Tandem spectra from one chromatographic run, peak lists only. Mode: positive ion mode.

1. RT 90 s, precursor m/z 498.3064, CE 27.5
58.0327 [16.4]
91.9523 [100.0]
122.9808 [15.8]
151.1721 [15.8]
184.0748 [14.8]

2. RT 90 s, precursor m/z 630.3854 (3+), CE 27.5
133.0859 [84.8]
133.4320 [54.2]
156.9783 [59.2]
200.3659 [69.9]
203.8713 [56.4]
217.9619 [63.3]
241.7004 [62.1]
464.6925 [89.9]
491.2967 [79.4]
738.0384 [79.7]
1461.0697 [100.0]

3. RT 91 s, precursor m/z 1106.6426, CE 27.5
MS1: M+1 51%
87.0447 [26.7]
89.0602 [100.0]
91.9487 [81.0]
91.9550 [62.0]
133.0871 [79.8]
136.1732 [30.1]
544.2675 [31.0]
609.9284 [31.7]
663.3582 [27.8]
894.9741 [30.8]

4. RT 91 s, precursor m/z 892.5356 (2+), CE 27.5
126.5028 [16.5]
133.0859 [100.0]
136.8467 [18.6]
146.6581 [27.1]
163.9993 [17.9]
206.4502 [23.0]
226.6709 [23.5]
226.9847 [25.1]
230.8617 [23.2]
461.6329 [29.3]
466.1888 [31.4]
617.2441 [37.1]
776.6821 [35.2]
998.7289 [41.1]
1143.5947 [45.4]
1268.6777 [48.0]
1423.9844 [51.0]

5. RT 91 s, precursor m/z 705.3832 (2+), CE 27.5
133.0866 [100.0]
199.3982 [43.2]
201.5586 [47.3]
224.0687 [52.2]
224.0911 [46.8]
232.1720 [43.1]
253.7489 [43.6]
275.2608 [44.9]
281.3903 [41.9]
412.9686 [47.6]
413.9634 [50.4]
539.8348 [50.9]
970.2924 [56.1]
1072.3044 [49.4]
1101.1322 [51.1]

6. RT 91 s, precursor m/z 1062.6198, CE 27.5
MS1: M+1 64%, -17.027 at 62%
89.0602 [100.0]
91.9504 [80.6]
99.6475 [29.4]
104.4441 [25.2]
122.2098 [26.7]
124.7210 [29.0]
130.4046 [27.6]
133.0866 [85.2]
155.7413 [28.6]
169.4231 [32.9]

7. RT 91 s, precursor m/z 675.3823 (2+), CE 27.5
116.1068 [58.1]
133.0861 [100.0]
144.5277 [56.5]
166.6980 [56.2]
175.8662 [56.2]
186.3483 [49.8]
269.4112 [52.3]
325.0311 [53.5]
425.7008 [71.6]
481.2675 [61.4]
551.0235 [55.0]
778.3837 [76.3]
987.9908 [60.7]
1186.0096 [58.6]

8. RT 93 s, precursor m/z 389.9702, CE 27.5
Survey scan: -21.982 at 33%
56.9936 [19.3]
91.9522 [48.7]
98.0893 [21.2]
106.9037 [23.7]
172.0403 [27.8]
219.1755 [31.6]
273.9643 [28.8]
279.0037 [33.9]
291.9232 [29.8]
291.9737 [91.1]
301.9951 [52.7]
345.9848 [100.0]
354.6879 [21.4]
358.1365 [34.7]
360.1514 [56.2]

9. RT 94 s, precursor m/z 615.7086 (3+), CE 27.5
132.7281 [48.0]
153.3489 [55.7]
203.4317 [70.9]
356.6940 [76.2]
741.2700 [85.1]
912.9091 [88.7]
1074.5140 [100.0]
1840.6444 [95.4]

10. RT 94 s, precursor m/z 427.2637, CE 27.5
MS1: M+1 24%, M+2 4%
427.1501 [0.6]
427.2682 [100.0]

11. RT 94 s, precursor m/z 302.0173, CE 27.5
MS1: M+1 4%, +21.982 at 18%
70.0654 [8.1]
99.0919 [3.1]
112.1000 [47.5]
130.9672 [3.2]
158.0605 [7.2]
172.0298 [5.2]
174.0094 [3.7]
186.0458 [7.3]
212.0255 [5.1]
217.0280 [9.7]
227.0961 [5.9]
227.1186 [100.0]
229.9994 [5.9]
230.0355 [4.2]
243.0070 [6.8]
261.1455 [4.9]
270.1246 [93.2]
270.1539 [3.2]

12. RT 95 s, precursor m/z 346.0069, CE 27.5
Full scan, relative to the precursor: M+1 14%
91.9503 [71.9]
113.0901 [39.9]
129.1701 [36.3]
187.8166 [33.7]
242.0112 [39.0]
291.9743 [49.7]
302.0323 [100.0]

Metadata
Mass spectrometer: Thermo Q Exactive Orbitrap
Sample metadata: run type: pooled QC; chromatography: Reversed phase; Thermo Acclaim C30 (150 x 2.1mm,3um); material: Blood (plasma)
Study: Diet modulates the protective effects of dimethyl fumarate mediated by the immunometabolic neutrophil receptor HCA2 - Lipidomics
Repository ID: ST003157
